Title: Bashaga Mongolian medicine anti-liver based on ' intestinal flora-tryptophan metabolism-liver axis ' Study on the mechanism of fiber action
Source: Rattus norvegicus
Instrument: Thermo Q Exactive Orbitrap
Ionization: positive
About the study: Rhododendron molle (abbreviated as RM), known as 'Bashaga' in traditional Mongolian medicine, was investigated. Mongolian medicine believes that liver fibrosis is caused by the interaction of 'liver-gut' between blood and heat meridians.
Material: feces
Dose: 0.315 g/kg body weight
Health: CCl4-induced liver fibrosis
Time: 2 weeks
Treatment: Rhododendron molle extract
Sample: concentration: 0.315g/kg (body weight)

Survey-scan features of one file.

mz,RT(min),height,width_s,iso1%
435.3468,4.87,2.7e5,15,-
409.3099,4.91,1.9e6,11,29
496.3421,4.91,7.1e5,7,-
357.1694,4.91,5.1e5,13,-
465.3311,4.91,5.0e5,17,-
591.2194,4.91,4.5e5,11,-
271.1151,4.91,4.1e5,9,-
130.9665,4.91,2.5e5,52,-
294.2143,4.91,2.4e5,20,-
179.1067,4.91,2.1e5,17,-
463.3423,4.91,1.9e5,20,-
155.9906,4.95,2.0e5,41,-
426.3212,4.98,7.6e5,9,-
413.2684,4.98,6.6e5,9,-
122.5473,4.98,5.3e5,73,-
455.2788,4.98,5.2e5,78,-
383.3265,4.98,4.9e5,20,-
460.3274,4.98,3.8e5,13,-
314.3052,4.98,3.7e5,9,-
123.0406,4.98,3.5e5,86,-
367.2994,4.98,3.2e5,13,-
630.3324,4.98,2.9e5,11,-
307.2630,4.98,2.5e5,22,-
335.2368,4.98,2.2e5,13,-
281.1745,4.98,2.1e5,9,-
378.3113,5.02,1.8e6,9,28
389.1956,5.02,1.8e6,7,-
363.2528,5.02,1.5e6,9,-
451.3203,5.02,1.4e6,20,-
251.2004,5.02,1.2e6,7,-
269.2110,5.02,1.0e6,7,-
385.3421,5.02,9.3e5,9,-
456.2804,5.02,9.0e5,15,-
288.2896,5.02,8.3e5,20,-
544.3688,5.02,7.7e5,17,-
345.2423,5.02,6.9e5,11,-
163.0390,5.02,4.7e5,9,-
407.2058,5.02,3.2e5,13,-
461.2355,5.02,3.2e5,11,-
158.9614,5.02,3.1e5,58,-
500.3219,5.02,3.1e5,17,-
235.1329,5.02,2.8e5,9,-
718.4205,5.02,2.4e5,13,-
178.9907,5.02,2.3e5,52,-
433.2944,5.02,2.3e5,20,-
118.1229,5.02,2.2e5,48,-
162.0550,5.02,2.2e5,20,-
418.3396,5.02,2.1e5,15,-
549.3233,5.02,2.1e5,9,-
146.9804,5.02,2.1e5,43,-
461.2880,5.02,2.0e5,13,-
293.1858,5.05,1.4e6,11,-
422.2435,5.05,1.3e6,9,-
444.2254,5.05,1.2e6,9,-
339.2318,5.05,6.2e5,9,-
514.3526,5.05,4.3e5,9,-
165.0911,5.09,7.7e5,11,-
256.2633,5.09,7.0e5,13,-
130.0653,5.09,4.2e5,9,-
279.2318,5.13,1.9e6,11,-
482.3299,5.13,7.9e5,11,-
316.2846,5.13,7.5e5,11,-
480.3529,5.13,5.6e5,13,-
477.3578,5.13,4.2e5,9,-
261.2213,5.13,3.7e5,17,-
158.9861,5.13,3.4e5,73,-
367.2629,5.13,2.1e5,15,-
403.2986,5.13,2.1e5,11,-
446.3344,5.13,2.0e5,19,-
413.3735,5.16,2.4e6,11,24
421.3097,5.16,2.2e6,19,33
894.7277,5.16,2.2e6,9,56
480.3143,5.16,2.1e6,9,32
501.3207,5.16,2.0e6,11,32
228.2685,5.16,2.0e6,11,-
892.7128,5.16,1.5e6,9,66
439.3562,5.16,1.2e6,9,31
457.3664,5.16,1.2e6,9,-
381.3146,5.16,7.8e5,17,-
445.2564,5.16,7.0e5,11,-
382.3315,5.16,5.6e5,15,-
505.3525,5.16,5.3e5,9,-
139.0179,5.16,4.8e5,88,-
181.0144,5.16,4.3e5,80,-
420.8499,5.16,4.1e5,15,81
200.2280,5.16,3.1e5,26,-
128.1435,5.16,2.7e5,63,-
400.3287,5.16,2.5e5,26,-
323.2577,5.16,2.4e5,24,-
378.2311,5.16,2.2e5,11,-
614.3738,5.16,1.8e5,13,-
393.3148,5.20,1.4e6,13,-
318.3001,5.20,1.3e6,9,-
318.6876,5.20,6.2e5,9,54
588.4310,5.20,4.9e5,11,-
382.2220,5.20,4.2e5,13,-
417.2257,5.20,3.5e5,24,-
411.2507,5.20,3.2e5,15,-
200.2295,5.20,2.7e5,17,-
120.0257,5.20,2.5e5,28,-
